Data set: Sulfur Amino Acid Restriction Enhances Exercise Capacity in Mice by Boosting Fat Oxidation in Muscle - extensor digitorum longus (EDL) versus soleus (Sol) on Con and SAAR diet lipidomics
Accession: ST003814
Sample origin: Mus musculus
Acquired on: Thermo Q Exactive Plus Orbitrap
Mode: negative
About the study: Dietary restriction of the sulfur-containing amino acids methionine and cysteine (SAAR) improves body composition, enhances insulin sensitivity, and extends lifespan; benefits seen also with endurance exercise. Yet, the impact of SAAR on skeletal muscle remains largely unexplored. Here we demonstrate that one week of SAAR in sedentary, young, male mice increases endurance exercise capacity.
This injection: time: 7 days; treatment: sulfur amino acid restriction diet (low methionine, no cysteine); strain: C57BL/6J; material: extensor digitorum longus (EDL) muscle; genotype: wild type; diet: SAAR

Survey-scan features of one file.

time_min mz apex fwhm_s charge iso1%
12.20 749.604 3.3e4 10 - -
12.20 353.216 2.5e4 61 - -
12.20 267.196 2.4e4 23 - -
12.20 341.270 2.3e4 57 - -
12.22 369.301 1.0e5 14 1 25
12.22 883.534 7.7e4 13 1 56
12.22 621.372 3.7e4 9 - -
12.22 338.240 2.7e4 54 - -
12.22 256.822 2.5e4 56 - -
12.22 261.813 2.3e4 17 - -
12.22 704.964 2.2e4 9 - -
12.25 339.327 9.9e4 24 1 24
12.25 223.840 2.1e4 9 - -
12.27 284.130 2.9e4 10 - -
12.27 347.151 1.9e4 24 - -
12.27 223.020 1.9e4 23 - -
12.27 245.139 1.8e4 17 - -
12.30 797.602 9.1e4 14 1 43
12.30 939.850 6.9e4 10 1 71
12.30 921.734 3.9e4 13 1 54
12.30 258.819 2.5e4 54 - -
12.30 861.450 2.3e4 20 - -
12.30 343.176 2.1e4 59 - -
12.30 271.155 1.9e4 14 - -
12.32 813.565 6.9e4 10 1 54
12.32 537.489 6.8e4 11 1 50
12.32 655.578 6.8e4 9 1 44
12.32 911.819 4.8e4 9 - -
12.32 804.519 4.6e4 10 - -
12.32 967.757 4.5e4 11 1 66
12.32 758.959 3.7e4 11 - -
12.32 790.503 3.2e4 9 - -
12.32 297.869 2.9e4 49 - -
12.32 423.112 2.6e4 47 - -
12.32 887.619 2.4e4 31 - -
12.32 381.231 2.4e4 26 - -
12.32 777.624 2.4e4 31 - -
12.32 877.485 2.0e4 23 - -
12.32 303.233 1.8e4 23 - -
12.32 285.098 1.8e4 21 - -
12.34 362.982 3.4e4 53 - -
12.34 981.770 3.4e4 10 1 60
12.34 242.221 2.7e4 56 - -
12.34 327.254 2.5e4 57 - -
12.34 995.787 2.5e4 10 - -
12.34 731.595 2.2e4 6 - -
12.34 773.641 2.2e4 26 - -
12.34 313.175 1.7e4 11 - -
12.37 787.531 1.0e5 13 1 55
12.37 786.530 8.4e4 16 - -
12.37 255.362 4.2e4 58 - -
12.37 413.218 3.3e4 13 - -
12.37 803.634 2.9e4 54 - -
12.37 567.297 2.8e4 56 - -
12.37 763.264 2.6e4 39 - -
12.37 519.297 2.3e4 40 - -
12.37 323.189 2.3e4 54 - -
12.37 343.140 2.3e4 33 - -
12.37 327.218 2.2e4 44 - -
12.37 341.966 2.2e4 56 - -
12.37 468.306 2.1e4 11 - -
12.37 339.291 2.1e4 54 - -
12.37 401.181 1.9e4 17 - -
12.37 577.520 1.9e4 11 - -
12.37 755.653 1.9e4 19 - -
12.37 770.663 1.4e4 14 - -
12.39 832.514 5.4e4 13 1 50
12.39 692.960 3.4e4 63 - -
12.39 761.931 3.0e4 11 - -
12.39 235.098 2.7e4 63 - -
12.39 681.980 2.5e4 119 - -
12.39 250.054 2.5e4 61 - -
12.39 427.234 2.2e4 9 - -
12.39 782.589 1.9e4 16 - -
12.39 245.984 1.7e4 17 - -
12.39 794.631 1.5e4 10 - -
12.41 654.303 8.7e4 11 1 31
12.41 639.569 2.7e4 7 - -
12.41 211.063 2.6e4 36 - -
12.41 773.535 2.5e4 9 - -
12.41 280.958 2.5e4 34 - -
12.41 200.950 2.2e4 30 - -
12.41 200.904 1.8e4 9 - -
12.41 357.228 1.5e4 14 - -
12.44 263.853 3.9e4 54 - -
12.44 771.518 2.6e4 11 - -
12.44 253.827 2.3e4 46 - -
12.44 468.282 1.9e4 23 - -
12.44 383.143 1.8e4 37 - -
12.44 843.635 1.8e4 24 - -
12.44 299.223 1.8e4 21 - -
12.46 386.343 1.0e5 9 1 22
12.46 758.946 3.4e4 31 - -
12.46 760.282 2.9e4 23 - -
12.46 734.570 2.8e4 56 - -
12.46 396.146 2.7e4 41 - -
12.46 413.156 2.4e4 31 - -
12.46 761.917 2.3e4 11 - -
12.46 923.632 2.1e4 30 - -
12.46 289.129 1.9e4 11 - -
